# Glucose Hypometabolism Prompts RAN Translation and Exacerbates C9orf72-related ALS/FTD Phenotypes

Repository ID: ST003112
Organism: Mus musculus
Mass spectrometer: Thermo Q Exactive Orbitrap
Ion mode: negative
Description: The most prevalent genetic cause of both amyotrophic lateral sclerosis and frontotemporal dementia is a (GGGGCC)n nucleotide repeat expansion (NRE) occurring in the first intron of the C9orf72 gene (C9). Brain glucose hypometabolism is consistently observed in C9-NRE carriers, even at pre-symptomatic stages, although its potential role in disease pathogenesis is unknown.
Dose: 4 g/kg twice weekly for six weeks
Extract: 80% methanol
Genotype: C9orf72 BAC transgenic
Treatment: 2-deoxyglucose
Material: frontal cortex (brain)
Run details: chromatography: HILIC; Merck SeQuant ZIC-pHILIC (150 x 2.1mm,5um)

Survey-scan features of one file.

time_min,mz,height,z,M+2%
10.33,749.080,6.4e5,1,26
10.35,103.059,9.0e5,1,-
10.35,165.040,8.2e5,-,-
10.37,124.043,9.1e5,-,-
10.37,206.010,4.4e5,-,-
10.39,89.024,6.6e6,-,-
10.41,116.072,4.9e5,-,-
10.43,124.045,3.8e5,-,-
10.45,316.034,2.3e6,1,5
10.45,433.113,1.1e6,1,4
10.49,155.002,3.1e6,-,-
10.49,308.098,2.7e6,1,2
10.51,89.024,6.1e6,1,-
10.53,119.035,5.6e6,-,-
10.53,297.972,1.8e6,-,-
10.53,94.980,3.9e5,-,-
10.55,141.017,1.9e6,-,-
10.55,572.079,8.8e5,1,5
10.59,131.046,2.6e6,1,1
10.59,350.114,6.5e5,1,4
10.59,236.005,3.8e5,1,-
10.61,254.015,1.6e6,1,2
10.61,74.025,1.5e6,1,-
10.61,662.101,1.1e6,1,-
10.61,172.958,6.3e5,-,-
10.63,225.099,2.5e6,1,-
10.63,371.083,1.1e6,1,3
10.63,361.007,6.7e5,1,5
10.63,353.072,4.1e5,1,-
10.63,304.070,4.0e5,1,-
10.65,179.056,8.4e6,1,1
10.65,353.021,3.7e5,1,-
10.67,123.902,4.0e5,-,-
10.69,195.051,1.4e6,1,-
10.71,214.048,7.5e6,1,1
10.71,104.035,4.9e6,-,-
10.73,96.970,3.5e6,-,-
10.75,185.012,7.1e5,1,5
10.75,215.033,5.9e5,1,36
10.77,104.035,1.2e7,1,1
10.79,165.040,1.8e6,1,-
10.81,96.970,8.1e6,-,-
10.81,208.934,7.8e6,-,-
10.81,210.931,3.5e6,-,-
10.81,98.967,3.0e6,-,-
10.81,130.957,1.1e6,-,-
10.81,174.088,1.0e6,1,-
10.81,209.934,8.1e5,1,39
10.81,154.062,7.5e5,1,-
10.81,278.000,6.6e5,-,-
10.81,286.912,5.5e5,-,-
10.83,226.996,4.8e7,1,34
10.83,239.115,5.4e6,1,-
10.83,208.986,5.0e6,1,33
10.83,191.020,5.0e6,1,-
10.83,173.009,4.1e6,1,1
10.83,129.019,3.2e6,1,1
10.83,226.012,3.1e6,1,35
10.83,142.998,1.7e6,1,-
10.83,99.009,1.5e6,1,-
10.83,377.085,1.2e6,1,30
10.83,132.868,7.3e5,-,-
10.83,170.833,7.1e5,-,-
10.83,348.087,6.5e5,1,5
10.83,168.836,4.8e5,-,-
10.83,85.029,4.2e5,-,-
10.83,132.954,4.0e5,-,-
10.85,111.009,1.1e6,1,-
10.85,145.014,7.6e5,1,-
10.85,112.988,5.4e5,-,-
10.85,112.985,5.0e5,-,-
10.85,134.865,4.6e5,-,-
10.87,89.024,6.0e6,-,-
10.87,318.076,1.0e6,1,4
10.87,87.009,5.9e5,-,-
10.89,96.970,8.1e6,1,38
10.89,161.009,3.7e5,-,-
10.91,189.004,9.6e5,-,-
10.95,218.035,1.5e6,1,32
10.95,424.033,6.8e5,1,-
10.97,693.118,9.6e5,1,6
10.97,538.082,6.2e5,1,5
10.99,346.055,2.2e7,1,2
10.99,168.043,2.4e6,1,-
11.01,242.080,4.5e6,1,1
11.01,270.946,3.3e6,1,100
11.07,653.139,7.8e5,1,7
11.11,155.002,2.3e6,-,-
11.11,130.087,6.3e5,-,-
11.15,306.076,4.8e7,1,4
11.15,613.160,1.1e6,1,11
11.17,328.058,6.1e5,1,5
11.19,254.951,3.8e5,-,-
11.21,482.108,4.2e5,1,-
11.23,365.035,9.4e5,1,-
11.25,112.051,9.3e5,-,-
11.25,130.087,6.6e5,-,-
11.27,174.965,6.4e5,-,-
11.27,146.000,5.9e5,-,-
11.29,102.056,3.6e6,1,-
11.29,88.004,6.8e5,-,-
11.29,338.073,6.1e5,1,-
11.31,129.019,1.6e6,-,-
11.31,437.019,6.2e5,-,-
11.31,190.035,5.7e5,-,-
11.31,228.049,4.8e5,1,-
11.33,175.024,2.6e8,1,1
11.33,146.046,2.2e8,1,1
11.33,359.042,1.9e7,1,3
11.33,358.046,4.6e6,-,-
11.33,115.003,2.9e6,1,-
11.33,253.002,1.1e6,1,2
11.33,375.037,8.7e5,1,-
11.33,168.028,4.6e5,-,-
11.33,393.013,3.6e5,1,-
11.35,351.056,1.8e7,1,3
11.35,128.035,1.3e7,1,1
11.35,322.077,1.6e6,1,-
11.35,315.081,9.1e5,1,-
11.35,147.043,7.7e5,-,-
11.35,87.009,7.1e5,-,-
11.35,278.998,3.7e5,-,-
11.37,174.017,4.9e6,-,-
11.37,174.962,8.3e5,-,-
11.37,344.059,6.9e5,-,-
11.39,112.051,8.8e5,-,-
11.39,350.049,5.4e5,-,-
11.39,373.038,3.7e5,-,-
11.47,367.051,2.2e6,1,4
11.47,385.062,1.1e6,1,4
11.47,160.061,1.0e6,1,-
11.47,133.033,8.9e5,-,-
11.51,89.024,5.5e6,1,1
11.51,119.035,5.3e6,-,-
11.51,101.024,1.0e6,-,-
11.53,308.062,2.9e6,1,2
11.53,382.550,5.8e5,2,-
11.55,88.040,1.0e6,1,-
11.55,363.073,9.3e5,1,-
11.55,132.024,6.7e5,-,-
11.55,114.019,6.0e5,-,-
11.55,87.009,5.9e5,-,-
11.55,138.982,4.1e5,-,-
11.55,324.057,4.0e5,1,-
11.57,257.078,4.2e6,1,1
11.57,115.003,1.9e6,-,-
11.57,287.049,8.8e5,1,-
11.57,241.012,4.3e5,-,-
11.57,214.033,3.6e5,-,-
11.59,132.030,1.3e8,1,1
11.59,133.033,5.8e6,1,1
11.59,89.024,5.5e6,-,-
11.61,239.077,3.9e7,1,2
11.61,179.056,1.9e7,1,1
11.61,287.017,9.5e5,1,-
11.61,244.022,7.5e5,1,-
11.61,88.004,6.3e5,-,-
11.61,251.052,5.0e5,1,-
11.63,110.985,6.8e6,1,1
11.63,147.030,2.9e6,1,-
11.63,218.067,2.4e6,1,-
11.63,274.104,1.2e6,1,-
11.63,291.048,1.1e6,1,-
11.63,215.032,7.2e5,1,31
11.63,285.001,6.0e5,1,-
11.63,367.105,5.4e5,1,-
11.63,222.978,5.4e5,-,-
11.63,282.944,4.5e5,-,-
11.65,89.024,5.3e6,-,-
11.65,165.019,1.5e6,1,-
11.65,188.962,1.4e6,-,-
11.65,209.030,1.0e6,-,-
11.65,266.940,8.6e5,-,-
11.65,87.009,5.7e5,-,-
11.65,116.035,3.6e5,-,-
11.67,129.019,2.1e6,-,-
11.67,141.017,1.7e6,-,-
11.67,112.051,7.5e5,-,-
11.69,130.087,6.3e5,-,-
11.71,273.038,5.0e6,1,2
11.71,231.062,1.9e6,1,-
11.73,364.088,5.8e5,1,-
11.77,188.056,2.1e7,1,1
11.77,261.072,1.1e6,1,-
11.79,89.024,4.1e6,-,-
11.81,140.012,1.8e7,-,-
11.81,281.031,1.0e6,1,-
11.81,78.959,9.1e5,-,-
11.81,145.050,5.6e5,-,-
11.83,89.024,4.7e6,-,-
11.83,378.108,4.0e5,1,-
11.85,161.045,3.8e6,1,1
11.85,382.100,6.4e5,1,-
11.87,360.070,7.0e5,1,-
11.87,304.044,5.7e5,-,-
11.87,204.051,4.4e5,1,-
11.89,135.030,1.5e6,1,-
11.89,363.033,1.2e6,1,-
11.89,248.983,7.5e5,-,-
11.89,381.043,6.4e5,1,-
11.89,347.038,5.6e5,1,-
11.89,207.014,5.0e5,1,-
11.89,326.961,4.8e5,-,-
11.89,312.025,4.2e5,-,-
11.91,171.006,1.5e7,1,-
11.91,343.020,4.0e6,1,4
11.91,401.025,1.8e6,1,4
11.91,402.986,4.5e5,-,-
11.93,229.011,9.3e6,1,2
11.95,346.054,5.0e6,1,3
11.97,415.041,4.9e5,1,-
12.01,243.027,3.7e6,1,2
12.01,404.059,1.1e6,1,-
12.01,112.040,8.8e5,-,-
12.05,173.980,2.6e6,1,-
12.05,418.074,1.3e6,1,-
12.07,174.032,4.9e6,-,-
12.07,89.024,4.2e6,-,-
12.07,349.088,3.9e6,1,3
12.07,175.038,2.3e6,-,-
12.07,155.002,2.0e6,1,-
12.07,174.099,1.8e6,1,-
12.07,371.069,1.5e6,1,-
12.07,124.040,4.8e5,-,-
12.09,130.051,1.4e7,1,-
12.09,88.040,1.3e6,1,-
12.09,256.043,6.1e5,-,-
12.11,174.040,7.3e8,1,1
12.11,114.019,5.9e6,1,-
12.11,115.003,1.7e6,1,-
12.11,112.040,1.4e6,1,-
12.11,173.727,7.1e5,-,-
12.11,174.357,6.8e5,-,-
12.13,156.030,4.1e6,1,-
12.15,174.048,6.7e6,-,-
12.15,174.051,3.6e6,-,-
12.15,174.053,1.6e6,-,-
12.17,128.035,4.7e6,-,-
12.17,323.028,7.7e5,1,-
12.17,146.046,5.1e5,-,-
12.19,89.024,4.2e6,-,-
12.19,174.103,1.4e6,-,-
12.19,129.019,6.9e5,-,-
12.19,111.020,3.7e5,-,-
12.25,426.022,2.4e6,1,-
12.27,333.059,8.1e5,1,-
12.30,445.053,1.3e6,1,4
12.30,129.019,7.7e5,-,-
12.34,155.002,1.9e6,-,-
12.34,88.004,6.0e5,1,-
12.36,141.017,1.7e6,-,-
12.38,89.024,4.7e6,1,-
12.40,96.969,4.6e6,-,-
12.40,606.074,3.6e6,1,5
12.40,347.039,2.4e6,1,2
12.44,78.959,1.8e6,-,-
12.44,130.087,7.0e5,-,-
12.44,114.019,5.0e5,-,-
12.44,445.016,4.9e5,1,-
12.44,116.072,4.6e5,-,-
12.46,272.017,1.3e6,1,-
12.48,117.019,6.1e6,-,-
12.50,224.023,5.3e5,1,-
12.50,156.990,4.2e5,-,-
12.53,96.969,5.0e7,1,1
12.53,194.946,4.8e7,1,2
12.53,176.936,1.5e7,1,1
12.53,292.923,1.3e7,1,3
12.53,78.959,2.5e6,-,-
12.53,229.011,1.8e6,1,-
12.53,390.900,1.4e6,-,-
12.53,326.988,1.3e6,1,4
12.53,512.822,1.2e6,1,5
12.53,174.947,1.0e6,-,-
12.53,414.845,7.8e5,1,-
12.53,178.972,7.4e5,-,-
12.53,216.928,5.0e5,-,-
12.53,314.905,4.0e5,-,-
12.53,412.882,3.7e5,-,-
12.55,155.002,1.5e6,-,-
12.55,322.044,4.5e5,1,-
12.55,132.946,4.0e5,-,-
12.57,117.019,2.6e7,1,1
12.57,73.029,6.6e5,-,-
12.57,112.985,4.0e5,-,-
12.61,96.969,4.2e7,-,-
12.61,147.030,1.4e7,1,1
12.61,129.019,1.7e6,1,-
12.63,245.006,5.5e5,1,-
12.63,259.022,4.7e5,1,-
12.65,196.894,6.5e5,-,-
12.69,89.024,4.4e6,-,-
12.69,130.087,6.4e5,-,-
12.72,560.140,3.6e5,1,-
12.76,207.014,9.7e5,-,-
12.84,289.033,1.1e6,1,2
12.84,334.879,6.2e5,-,-
12.84,387.010,4.8e5,1,-
12.91,89.024,4.1e6,-,-
12.97,103.004,1.2e6,1,-
13.00,135.030,2.4e6,1,-
13.00,254.913,1.4e6,-,-
13.00,314.880,6.2e5,-,-
13.02,252.924,4.1e5,-,-
13.06,145.014,2.0e6,1,-
13.06,101.024,9.5e5,-,-
13.08,241.012,3.9e5,1,-
13.15,115.004,3.5e6,1,-
13.17,112.986,4.3e5,-,-
13.21,89.024,4.3e6,-,-
13.21,133.019,8.5e5,-,-
13.21,132.973,5.4e5,1,-
13.23,134.017,6.2e6,1,1
13.25,133.014,1.3e8,1,1
13.25,275.021,5.2e6,1,2
13.25,362.050,3.8e6,1,2
13.25,155.002,1.7e6,-,-
13.25,308.992,1.7e6,1,4
13.25,274.025,1.2e6,-,-
13.25,386.969,9.2e5,1,-
13.29,124.040,4.5e5,-,-
13.29,222.007,4.3e5,-,-
13.38,565.047,1.8e6,1,5
13.40,314.965,1.3e6,1,5
13.42,236.988,8.0e5,1,4
13.46,115.004,1.2e7,1,1
13.46,71.014,6.0e5,1,-
13.50,89.024,3.8e6,-,-
13.53,89.024,3.7e6,-,-
13.57,275.088,5.4e6,1,1
13.57,147.030,3.9e5,1,-
13.63,89.024,3.5e6,-,-
13.70,259.022,2.0e6,1,2
13.74,89.024,4.0e6,-,-
13.79,135.030,3.8e6,1,-
13.79,207.014,1.5e6,1,2
13.85,611.144,6.3e5,1,9
13.87,152.986,4.3e5,1,4
13.92,247.057,3.9e5,1,3
13.96,96.969,1.6e6,-,-
13.96,252.924,6.8e5,-,-
13.98,174.947,7.0e5,-,-
14.01,89.024,3.8e6,-,-
14.07,195.992,4.5e5,1,5
14.12,236.023,1.8e6,1,4
14.29,303.083,1.4e7,1,2
14.29,285.073,2.7e6,1,2
14.29,401.060,1.8e6,1,3
14.29,607.174,1.7e6,1,7
14.33,119.035,6.1e6,-,-
14.33,101.024,6.1e5,-,-
14.33,88.004,5.7e5,-,-
14.38,89.024,3.8e6,-,-
14.38,353.004,7.6e5,1,3
14.40,205.035,6.5e5,1,-
14.44,261.073,8.8e5,1,3
14.48,289.068,9.7e5,1,2
14.48,247.057,8.5e5,1,3
14.53,89.024,3.7e6,-,-
14.55,96.960,2.2e6,-,-
14.55,88.988,9.6e5,1,-
14.55,288.949,3.6e5,-,-
14.57,89.024,3.7e6,-,-
14.59,442.017,8.3e5,-,-
14.59,166.975,5.0e5,1,27
14.61,89.024,3.6e6,-,-
14.61,401.050,7.0e5,1,3
14.68,96.960,5.5e6,-,-
14.68,194.927,1.9e6,-,-
14.68,252.915,1.1e6,-,-
14.68,174.937,9.8e5,-,-
14.70,270.925,2.5e6,-,-
14.70,348.902,9.6e5,1,13
14.77,89.024,3.5e6,-,-
14.83,89.024,3.8e6,-,-
14.83,96.969,9.7e5,-,-
14.88,89.024,3.5e6,-,-
14.92,138.971,7.6e6,1,5
15.01,306.076,6.5e5,1,-
15.03,230.997,4.7e5,1,4
15.08,145.098,8.7e5,1,-
15.19,88.004,5.4e5,-,-
15.19,124.040,5.0e5,-,-
15.21,130.087,6.8e5,-,-
15.23,173.009,7.7e6,1,1
15.23,129.019,2.5e6,-,-
15.25,111.009,2.0e6,1,1
15.25,155.002,1.6e6,-,-
15.25,130.087,5.4e5,-,-
15.27,191.019,5.2e7,1,1
15.27,89.024,3.8e6,-,-
15.29,372.970,1.3e6,1,6
15.29,294.993,9.1e5,1,3
15.32,371.974,3.7e5,-,-
15.38,89.024,3.5e6,-,-
15.38,191.011,3.7e5,1,-
15.42,87.009,4.1e5,-,-
15.44,205.035,7.8e5,1,2
15.49,89.024,3.6e6,-,-
15.49,155.002,1.5e6,-,-
